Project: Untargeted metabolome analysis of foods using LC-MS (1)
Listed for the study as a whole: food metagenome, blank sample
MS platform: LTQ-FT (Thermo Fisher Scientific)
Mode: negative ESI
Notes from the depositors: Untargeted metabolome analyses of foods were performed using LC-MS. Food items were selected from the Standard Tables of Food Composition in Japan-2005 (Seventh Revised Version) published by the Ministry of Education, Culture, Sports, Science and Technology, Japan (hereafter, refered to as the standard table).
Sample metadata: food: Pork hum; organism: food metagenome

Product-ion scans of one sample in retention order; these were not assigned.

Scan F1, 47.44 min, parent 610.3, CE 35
490.6;2 / 506.3;2 / 520.7;5 / 529.5;100 / 547.7;3 / 550.3;5 / 591.3;3 / 601.3;5

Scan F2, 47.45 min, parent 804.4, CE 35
374.2;32 / 392.4;3 / 410.6;3 / 411.4;2 / 428.4;9 / 489.3;6 / 522.7;2 / 595.5;5 / 636.3;10 / 639.4;5 / 742.5;6 / 759.5;17 / 760.6;7 / 768.4;4 / 786.3;100 / 789.0;3 / 789.7;3 / 794.9;4

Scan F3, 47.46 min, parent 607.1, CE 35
193.0;29 / 197.1;18 / 215.0;5 / 217.1;4 / 237.2;4 / 261.1;9 / 265.1;19 / 309.1;7 / 353.1;6 / 365.0;6 / 369.1;3 / 371.1;5 / 409.0;81 / 413.1;33 / 431.1;6 / 502.8;4 / 526.4;8 / 547.0;100

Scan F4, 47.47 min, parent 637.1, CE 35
197.1;10 / 208.1;4 / 223.2;37 / 237.2;7 / 265.1;12 / 291.3;13 / 309.1;7 / 327.2;4 / 353.2;6 / 371.0;5 / 394.9;7 / 413.1;26 / 431.1;6 / 438.9;100 / 577.0;70 / 606.3;3 / 618.3;6 / 619.1;3

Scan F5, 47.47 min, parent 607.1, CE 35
193.1;26 / 197.1;13 / 215.0;4 / 217.0;3 / 237.1;3 / 261.2;9 / 265.1;13 / 309.1;11 / 349.1;4 / 353.2;6 / 365.1;4 / 369.1;5 / 371.1;4 / 409.0;75 / 413.0;39 / 431.1;3 / 547.0;100 / 548.1;7

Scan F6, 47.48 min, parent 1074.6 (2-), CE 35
1043.6;2 / 1052.7;100

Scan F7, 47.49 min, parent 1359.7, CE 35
981.7;38 / 983.5;10 / 1011.6;21 / 1015.5;17 / 1095.7;10 / 1125.6;45 / 1143.7;9 / 1148.6;19 / 1245.6;59 / 1254.5;42 / 1272.7;45 / 1297.7;16 / 1311.7;25 / 1324.6;8 / 1329.7;45 / 1340.9;10 / 1341.6;100 / 1342.7;47

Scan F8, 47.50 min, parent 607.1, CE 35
193.0;21 / 197.0;16 / 215.1;4 / 217.2;3 / 237.1;4 / 261.2;8 / 265.1;19 / 309.0;11 / 349.1;3 / 353.3;5 / 365.0;5 / 369.1;3 / 371.2;6 / 409.0;66 / 413.0;34 / 431.2;4 / 502.8;6 / 547.1;100

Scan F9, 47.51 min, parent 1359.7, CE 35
981.7;29 / 1011.6;20 / 1015.7;22 / 1077.5;13 / 1095.5;13 / 1125.5;58 / 1143.6;9 / 1148.5;25 / 1245.5;44 / 1254.6;42 / 1272.6;42 / 1297.6;12 / 1311.6;24 / 1323.5;8 / 1329.1;12 / 1329.8;35 / 1341.6;100 / 1342.6;51

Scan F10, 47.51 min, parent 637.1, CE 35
223.1;63 / 265.1;27 / 266.1;17 / 290.8;8 / 292.2;10 / 309.0;8 / 310.1;7 / 383.3;10 / 413.0;31 / 414.1;13 / 439.0;43 / 440.0;60 / 558.3;12 / 577.1;20 / 578.1;100 / 593.6;15 / 620.4;44 / 628.7;12

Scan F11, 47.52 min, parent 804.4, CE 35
374.2;36 / 411.3;3 / 428.3;9 / 471.4;4 / 489.3;21 / 595.4;2 / 636.3;12 / 639.3;7 / 742.5;8 / 758.6;2 / 759.5;27 / 760.6;17 / 767.9;7 / 768.6;3 / 774.4;2 / 785.6;18 / 786.5;100 / 789.2;3

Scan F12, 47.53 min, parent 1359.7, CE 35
981.6;39 / 982.6;34 / 1011.4;19 / 1012.5;21 / 1125.5;42 / 1126.6;22 / 1148.7;20 / 1245.5;41 / 1246.7;28 / 1254.5;24 / 1255.6;25 / 1272.5;18 / 1273.6;36 / 1329.4;38 / 1330.5;26 / 1341.8;89 / 1342.6;100 / 1343.6;37
